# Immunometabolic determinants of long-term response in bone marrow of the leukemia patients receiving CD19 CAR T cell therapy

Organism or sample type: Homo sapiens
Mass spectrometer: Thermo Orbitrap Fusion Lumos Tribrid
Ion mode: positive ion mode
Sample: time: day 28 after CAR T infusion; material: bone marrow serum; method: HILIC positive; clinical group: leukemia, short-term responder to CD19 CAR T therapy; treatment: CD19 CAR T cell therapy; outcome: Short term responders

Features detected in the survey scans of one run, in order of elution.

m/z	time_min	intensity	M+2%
264.1429	0.82	4.7e5	-
86.0964	0.82	4.6e5	-
130.1590	0.82	4.6e5	-
195.1380	0.82	3.8e5	-
380.1161	0.82	3.7e5	-
268.9984	0.82	3.6e5	-
212.1645	0.82	3.4e5	-
186.9951	0.82	3.3e5	-
158.9640	0.82	3.0e5	-
111.0440	0.82	1.8e5	-
80.1310	0.83	4.6e5	-
230.1401	0.83	3.5e5	-
152.0706	0.83	2.1e5	-
354.1005	0.84	1.2e6	-
363.1720	0.84	9.7e5	-
128.1070	0.84	5.1e5	-
491.2836	0.84	1.7e5	-
369.0274	0.85	8.4e5	-
369.3514	0.85	6.8e5	-
247.0884	0.85	1.8e5	-
680.4798	0.87	1.4e6	-
610.1839	0.87	1.3e6	30
536.1650	0.87	5.8e5	-
684.2026	0.87	4.4e5	-
632.5249	0.87	2.6e5	-
464.0390	0.88	1.2e6	-
650.5349	0.88	6.6e5	-
634.5402	0.88	6.1e5	-
384.0824	0.88	5.1e5	-
636.5554	0.88	4.1e5	-
335.2581	0.88	3.9e5	-
601.5187	0.88	3.8e5	-
427.1668	0.88	3.8e5	-
429.0888	0.88	3.7e5	-
308.0257	0.88	3.3e5	-
599.5034	0.88	2.9e5	-
652.5502	0.88	2.8e5	-
156.1383	0.88	2.7e5	-
575.5027	0.88	2.0e5	-
637.3052	0.89	1.5e6	-
